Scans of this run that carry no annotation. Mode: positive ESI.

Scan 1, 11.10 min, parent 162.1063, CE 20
162.1105:999

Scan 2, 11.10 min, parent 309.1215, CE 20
273.1082:999 130.0486:904 291.1198:846 97.0284:566 225.0867:537 208.0592:350

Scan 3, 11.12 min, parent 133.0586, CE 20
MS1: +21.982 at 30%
74.0235:999

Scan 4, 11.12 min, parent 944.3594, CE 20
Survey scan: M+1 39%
944.3599:999

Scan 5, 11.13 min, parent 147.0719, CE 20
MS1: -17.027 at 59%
84.0446:999 130.0484:269

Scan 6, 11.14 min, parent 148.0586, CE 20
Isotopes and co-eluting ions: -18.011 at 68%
84.0446:999 130.0484:195

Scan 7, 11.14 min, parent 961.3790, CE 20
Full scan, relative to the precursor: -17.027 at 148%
944.3607:999

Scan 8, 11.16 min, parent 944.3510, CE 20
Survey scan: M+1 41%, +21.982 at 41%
944.3570:999

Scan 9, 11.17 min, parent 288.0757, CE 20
270.0633:999

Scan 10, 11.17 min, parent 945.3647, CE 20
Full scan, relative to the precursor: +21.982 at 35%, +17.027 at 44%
944.3577:999 945.3707:476

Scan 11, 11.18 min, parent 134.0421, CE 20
74.0247:999

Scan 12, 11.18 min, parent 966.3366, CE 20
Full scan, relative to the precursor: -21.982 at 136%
966.3411:999

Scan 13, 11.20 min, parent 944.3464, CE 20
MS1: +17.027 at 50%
944.3647:999

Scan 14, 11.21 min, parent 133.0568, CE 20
74.0238:999

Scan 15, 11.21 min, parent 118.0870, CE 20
118.0861:999

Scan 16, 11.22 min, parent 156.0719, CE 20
98.9760:999 110.0720:609 116.9850:377

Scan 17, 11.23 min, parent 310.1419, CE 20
273.1087:999 130.0493:774 291.1184:567 225.0855:508 97.0289:507 208.0584:421 84.0437:414

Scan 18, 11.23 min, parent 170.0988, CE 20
124.0862:999 96.0686:261 109.0766:173 83.0607:138 97.0764:100

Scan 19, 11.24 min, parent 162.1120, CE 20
162.1111:999

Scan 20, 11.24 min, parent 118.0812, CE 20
118.0860:999

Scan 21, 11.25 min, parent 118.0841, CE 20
118.0864:999 72.0800:357

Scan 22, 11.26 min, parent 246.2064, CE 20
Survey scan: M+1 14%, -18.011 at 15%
246.2063:999 88.0757:228

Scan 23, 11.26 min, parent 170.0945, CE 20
124.0858:999 83.0609:198 96.0679:168 109.0757:167 170.0910:113 97.0767:100

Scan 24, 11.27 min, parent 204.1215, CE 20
101.0085:999 85.0293:864

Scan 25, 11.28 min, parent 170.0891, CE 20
124.0865:999 96.0690:255 83.0608:162 109.0768:161 170.0917:136 97.0764:99

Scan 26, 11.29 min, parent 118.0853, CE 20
118.0861:999

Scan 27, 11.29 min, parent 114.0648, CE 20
70.0647:999

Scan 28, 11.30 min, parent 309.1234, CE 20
273.1081:999 291.1184:744 130.0480:691 97.0290:490 225.0865:298 208.0586:290 84.0452:281

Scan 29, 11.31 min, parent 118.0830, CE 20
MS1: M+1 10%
118.0859:999

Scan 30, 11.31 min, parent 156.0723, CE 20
110.0714:999 98.9755:679 116.9845:312

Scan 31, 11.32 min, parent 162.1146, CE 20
103.0387:999

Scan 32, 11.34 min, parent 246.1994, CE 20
88.0755:999

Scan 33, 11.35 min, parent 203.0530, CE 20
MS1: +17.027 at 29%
101.0083:999 119.0187:896 85.0285:848

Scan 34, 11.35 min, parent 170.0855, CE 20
124.0860:999 109.0765:143 96.0687:131 97.0756:117 83.0605:101

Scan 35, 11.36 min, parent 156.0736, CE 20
110.0713:999 98.9755:468 83.0604:227

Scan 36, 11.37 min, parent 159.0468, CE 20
98.9758:999

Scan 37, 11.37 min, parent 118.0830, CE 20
118.0854:999

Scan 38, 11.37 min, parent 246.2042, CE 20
246.2059:999 228.1934:248

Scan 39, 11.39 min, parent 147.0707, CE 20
84.0451:999 130.0473:347

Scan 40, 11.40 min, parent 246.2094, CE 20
246.2056:999 88.0767:324

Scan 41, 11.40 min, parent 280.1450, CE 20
98.9755:999 262.1291:773

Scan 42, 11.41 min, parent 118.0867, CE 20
118.0856:999

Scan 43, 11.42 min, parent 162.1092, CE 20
162.1118:999

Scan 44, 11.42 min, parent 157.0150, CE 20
110.0712:999 98.9751:332 83.0608:159

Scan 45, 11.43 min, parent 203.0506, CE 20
85.0285:999 101.0092:928 119.0183:876

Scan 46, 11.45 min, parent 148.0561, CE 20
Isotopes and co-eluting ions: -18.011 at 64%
84.0444:999

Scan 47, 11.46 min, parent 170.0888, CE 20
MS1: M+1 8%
124.0858:999 83.0606:242 96.0682:146 109.0760:141 170.0901:137

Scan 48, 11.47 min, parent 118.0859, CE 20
118.0854:999

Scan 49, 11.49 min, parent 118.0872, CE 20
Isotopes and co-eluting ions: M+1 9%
118.0859:999

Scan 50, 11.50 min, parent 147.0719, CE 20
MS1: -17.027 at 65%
84.0448:999 130.0483:344

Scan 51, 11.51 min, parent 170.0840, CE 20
124.0863:999 83.0601:162 96.0688:150 109.0755:134 125.0878:121

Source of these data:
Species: Homo sapiens
Acquired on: Bruker Impact II QqTOF
Preparation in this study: Serum extracted with methanol and methyl tert-butyl ether, polar phase reconstituted in acetonitrile/water; HILIC (SeQuant ZIC-pHILIC) LC-MS/MS on Bruker Impact II QqTOF, data-dependent acquisition, positive mode.
Method: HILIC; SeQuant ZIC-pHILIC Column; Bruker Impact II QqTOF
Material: serum
Clinical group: compensated NAFLD-related cirrhosis
This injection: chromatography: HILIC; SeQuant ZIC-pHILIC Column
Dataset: Cirrhosis-related metabolomics study
Accession: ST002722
